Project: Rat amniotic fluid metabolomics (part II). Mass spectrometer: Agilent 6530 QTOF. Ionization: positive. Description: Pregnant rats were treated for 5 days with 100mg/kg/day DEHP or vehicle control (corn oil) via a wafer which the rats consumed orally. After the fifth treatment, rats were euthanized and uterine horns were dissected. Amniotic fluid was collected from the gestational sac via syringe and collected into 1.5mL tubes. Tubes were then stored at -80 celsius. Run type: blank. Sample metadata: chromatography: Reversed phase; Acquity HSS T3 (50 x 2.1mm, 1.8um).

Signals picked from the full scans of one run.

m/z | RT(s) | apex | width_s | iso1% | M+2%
410.215 | 1374 | 5.3e3 | 4 | - | -
572.431 | 1374 | 5.0e3 | 9 | - | -
606.450 | 1374 | 5.0e3 | 6 | - | -
840.573 | 1374 | 5.0e3 | 6 | 58 | -
850.530 | 1374 | 4.9e3 | 10 | 70 | -
453.336 | 1374 | 4.3e3 | 5 | - | -
353.238 | 1374 | 4.1e3 | 7 | - | -
769.558 | 1374 | 4.1e3 | 4 | - | -
403.349 | 1374 | 3.7e3 | 5 | - | -
367.219 | 1375 | 1.8e4 | 4 | - | -
477.364 | 1375 | 1.3e4 | 4 | 34 | 29
923.667 | 1375 | 1.2e4 | 4 | 69 | -
378.203 | 1375 | 1.2e4 | 3 | - | -
427.339 | 1375 | 1.0e4 | 3 | - | -
383.310 | 1375 | 1.0e4 | 4 | - | -
384.207 | 1375 | 7.0e3 | 5 | - | -
251.199 | 1375 | 7.0e3 | 4 | - | -
568.414 | 1375 | 6.4e3 | 5 | - | -
305.246 | 1375 | 5.4e3 | 3 | - | -
640.468 | 1375 | 5.1e3 | 6 | - | -
379.196 | 1375 | 4.9e3 | 4 | - | -
337.107 | 1375 | 4.7e3 | 16 | - | -
672.557 | 1375 | 4.6e3 | 4 | - | -
506.372 | 1375 | 4.0e3 | 11 | - | -
657.458 | 1375 | 4.0e3 | 13 | - | -
339.185 | 1375 | 2.7e4 | 5 | - | -
324.234 | 1375 | 1.6e4 | 3 | - | -
607.443 | 1375 | 1.5e4 | 3 | 45 | -
341.181 | 1375 | 1.1e4 | 4 | - | -
494.381 | 1375 | 8.5e3 | 10 | - | -
671.566 | 1375 | 7.9e3 | 10 | - | -
609.431 | 1375 | 7.8e3 | 7 | - | -
806.552 | 1375 | 7.1e3 | 4 | - | -
325.215 | 1375 | 6.5e3 | 3 | - | -
57.070 | 1375 | 6.1e3 | 7 | - | -
880.567 | 1375 | 5.9e3 | 5 | 59 | -
877.717 | 1375 | 4.4e3 | 16 | 74 | -
882.581 | 1375 | 4.1e3 | 9 | 65 | 76
834.533 | 1375 | 4.0e3 | 7 | 69 | -
898.581 | 1375 | 3.6e3 | 4 | - | -
901.715 | 1375 | 3.6e3 | 14 | 70 | -
828.536 | 1376 | 1.7e4 | 3 | 53 | -
523.430 | 1376 | 1.3e4 | 7 | - | -
293.246 | 1376 | 9.0e3 | 3 | - | -
655.442 | 1376 | 5.7e3 | 5 | - | -
71.086 | 1376 | 5.4e3 | 6 | - | -
659.471 | 1376 | 5.4e3 | 2 | - | -
481.355 | 1376 | 5.2e3 | 5 | - | -
907.765 | 1376 | 4.9e3 | 11 | 62 | -
813.551 | 1376 | 4.3e3 | 11 | - | -
496.379 | 1376 | 9.5e3 | 3 | - | -
654.466 | 1376 | 5.9e3 | 2 | - | -
349.269 | 1376 | 5.4e3 | 7 | - | -
476.369 | 1376 | 4.1e3 | 3 | - | -
436.806 | 1376 | 3.8e3 | 3 | - | -
371.225 | 1377 | 1.5e4 | 3 | 24 | -
181.621 | 1377 | 1.2e4 | 4 | 26 | -
349.272 | 1377 | 6.7e3 | 5 | - | -
389.201 | 1377 | 6.1e3 | 4 | - | -
295.678 | 1377 | 4.3e3 | 3 | - | -
495.401 | 1377 | 2.4e4 | 4 | - | -
497.362 | 1377 | 2.4e4 | 9 | 36 | -
295.211 | 1378 | 5.0e3 | 5 | - | -
267.180 | 1378 | 4.6e3 | 4 | - | -
547.429 | 1379 | 1.1e4 | 15 | 42 | -
213.639 | 1379 | 6.8e3 | 7 | 30 | -
127.956 | 1379 | 4.9e3 | 21 | - | -
336.222 | 1379 | 4.6e3 | 12 | - | -
309.210 | 1379 | 1.7e4 | 4 | 24 | -
409.238 | 1379 | 1.6e4 | 3 | 27 | 43
350.238 | 1379 | 1.5e4 | 3 | - | -
469.364 | 1379 | 9.8e3 | 2 | - | -
351.247 | 1379 | 4.5e3 | 4 | - | -
175.622 | 1379 | 4.2e3 | 3 | - | -
476.377 | 1379 | 3.5e3 | 5 | - | -
628.421 | 1380 | 4.5e3 | 5 | - | -
468.370 | 1380 | 4.1e3 | 3 | - | -
279.232 | 1380 | 2.2e4 | 14 | - | -
358.308 | 1380 | 1.4e4 | 3 | - | -
336.326 | 1380 | 1.2e4 | 3 | - | -
812.541 | 1380 | 8.3e3 | 4 | - | -
391.354 | 1380 | 7.4e3 | 4 | - | -
445.362 | 1380 | 7.3e3 | 6 | 38 | -
174.621 | 1380 | 4.1e3 | 4 | - | -
814.553 | 1380 | 3.8e3 | 6 | - | -
347.227 | 1381 | 2.2e4 | 3 | 20 | -
451.375 | 1381 | 1.9e4 | 6 | 29 | -
251.200 | 1381 | 1.1e4 | 4 | - | -
649.419 | 1381 | 9.2e3 | 8 | - | -
365.204 | 1381 | 8.9e3 | 2 | - | -
540.361 | 1381 | 6.9e3 | 3 | 45 | -
269.246 | 1381 | 6.6e3 | 4 | - | -
576.460 | 1381 | 6.1e3 | 8 | - | -
405.370 | 1381 | 5.7e3 | 9 | - | -
790.556 | 1381 | 5.5e3 | 4 | 58 | -
174.117 | 1381 | 5.4e3 | 3 | - | -
280.231 | 1381 | 5.4e3 | 10 | - | -
562.871 | 1381 | 3.6e3 | 3 | - | -
644.414 | 1381 | 1.8e4 | 5 | - | -
639.461 | 1381 | 1.3e4 | 12 | 46 | -
433.364 | 1381 | 1.0e4 | 7 | 30 | -
605.465 | 1381 | 7.2e3 | 4 | - | -
640.539 | 1381 | 6.0e3 | 5 | - | -
297.243 | 1382 | 1.2e4 | 5 | 23 | -
315.253 | 1382 | 5.7e3 | 2 | - | -
614.272 | 1382 | 5.2e3 | 10 | - | -
557.428 | 1382 | 4.7e3 | 7 | - | -
421.365 | 1382 | 1.8e4 | 3 | - | -
537.410 | 1382 | 7.7e3 | 3 | 43 | -
522.412 | 1382 | 6.0e3 | 12 | - | -
463.367 | 1382 | 5.0e3 | 6 | - | -
127.981 | 1382 | 4.0e3 | 10 | - | -
185.110 | 1382 | 3.8e3 | 8 | - | -
167.013 | 1383 | 1.7e4 | 8 | - | -
485.360 | 1383 | 6.8e3 | 13 | 36 | 44
144.977 | 1383 | 3.6e3 | 9 | - | -
191.109 | 1384 | 2.4e4 | 3 | 24 | -
393.298 | 1384 | 1.5e4 | 6 | - | -
783.570 | 1384 | 8.2e3 | 4 | 52 | -
494.358 | 1384 | 4.4e3 | 4 | - | -
493.380 | 1384 | 3.9e3 | 3 | - | -
475.238 | 1384 | 2.5e4 | 3 | 30 | -
74.097 | 1384 | 2.4e4 | 4 | - | -
149.023 | 1384 | 2.4e4 | 3 | - | -
493.210 | 1384 | 2.4e4 | 3 | - | -
71.086 | 1384 | 2.0e4 | 3 | - | -
358.133 | 1384 | 1.7e4 | 3 | - | -
464.373 | 1384 | 1.6e4 | 4 | - | -
429.242 | 1384 | 1.4e4 | 3 | 31 | -
57.071 | 1384 | 1.3e4 | 3 | - | -
512.362 | 1384 | 1.3e4 | 2 | 65 | -
279.160 | 1384 | 1.0e4 | 3 | - | -
113.132 | 1384 | 1.0e4 | 3 | - | -
495.206 | 1384 | 9.8e3 | 3 | 33 | -
386.248 | 1384 | 9.8e3 | 2 | - | -
518.233 | 1384 | 8.7e3 | 3 | 43 | -
863.629 | 1384 | 5.6e3 | 4 | - | -
823.574 | 1384 | 4.6e3 | 4 | - | -
261.147 | 1384 | 3.8e3 | 3 | - | -
235.633 | 1385 | 2.3e4 | 3 | 32 | -
410.256 | 1385 | 1.9e4 | 3 | 52 | -
513.363 | 1385 | 8.7e3 | 3 | 52 | -
200.084 | 1385 | 5.7e3 | 3 | - | -
419.749 | 1385 | 3.9e3 | 3 | - | -
441.339 | 1385 | 4.0e3 | 3 | - | -
418.757 | 1386 | 1.1e4 | 4 | - | -
374.248 | 1386 | 8.1e3 | 3 | 53 | -
505.415 | 1386 | 3.8e3 | 8 | - | -
842.585 | 1386 | 3.7e3 | 3 | 65 | -
394.301 | 1386 | 3.6e3 | 3 | - | -
199.169 | 1386 | 1.7e4 | 4 | - | -
287.237 | 1386 | 1.4e4 | 3 | - | -
338.237 | 1386 | 1.3e4 | 2 | - | -
499.376 | 1386 | 1.1e4 | 12 | 36 | -
535.374 | 1386 | 8.8e3 | 4 | - | -
523.423 | 1386 | 8.4e3 | 9 | - | -
181.157 | 1386 | 7.2e3 | 3 | - | -
477.379 | 1386 | 6.9e3 | 4 | - | -
780.548 | 1386 | 4.9e3 | 5 | 70 | -
515.359 | 1386 | 4.9e3 | 6 | - | -
585.406 | 1386 | 3.9e3 | 6 | 49 | -
560.447 | 1386 | 3.6e3 | 2 | - | -
476.851 | 1386 | 3.6e3 | 2 | - | -
341.245 | 1387 | 1.7e4 | 3 | - | -
548.387 | 1387 | 9.7e3 | 2 | - | -
550.396 | 1387 | 6.8e3 | 3 | - | -
772.546 | 1387 | 5.5e3 | 13 | 56 | -
646.426 | 1387 | 1.1e4 | 7 | - | -
562.422 | 1387 | 6.1e3 | 6 | - | -
653.423 | 1388 | 2.2e4 | 12 | 43 | 55
756.552 | 1388 | 1.7e4 | 3 | 50 | -
326.236 | 1388 | 6.4e3 | 2 | - | -
401.342 | 1388 | 5.9e3 | 4 | - | -
463.371 | 1388 | 5.4e3 | 4 | - | -
657.430 | 1388 | 4.6e3 | 5 | - | -
187.623 | 1388 | 2.6e4 | 3 | 30 | -
318.233 | 1388 | 2.4e4 | 4 | 34 | -
314.238 | 1388 | 2.0e4 | 2 | - | -
299.258 | 1388 | 1.7e4 | 6 | 21 | -
263.237 | 1388 | 1.6e4 | 3 | 22 | -
282.255 | 1388 | 1.0e4 | 7 | - | -
340.214 | 1388 | 9.9e3 | 2 | - | -
369.351 | 1388 | 7.1e3 | 20 | 35 | -
465.369 | 1388 | 5.0e3 | 4 | - | -
315.246 | 1388 | 3.6e3 | 3 | - | -
538.423 | 1389 | 1.8e4 | 3 | - | -
503.403 | 1389 | 6.7e3 | 5 | - | -
561.403 | 1390 | 1.6e4 | 7 | - | -
525.392 | 1390 | 1.5e4 | 7 | 37 | -
483.347 | 1390 | 1.4e4 | 3 | 38 | -
560.408 | 1390 | 1.2e4 | 2 | - | -
541.376 | 1390 | 1.0e4 | 6 | 42 | -
417.751 | 1390 | 8.9e3 | 5 | - | -
657.438 | 1390 | 7.6e3 | 4 | 44 | -
880.569 | 1390 | 7.5e3 | 3 | 56 | 54
203.144 | 1390 | 6.6e3 | 4 | - | -
868.547 | 1390 | 5.6e3 | 3 | 56 | 76
794.533 | 1390 | 5.2e3 | 9 | 48 | -
127.963 | 1390 | 5.1e3 | 3 | - | -
491.362 | 1390 | 4.5e3 | 3 | - | -
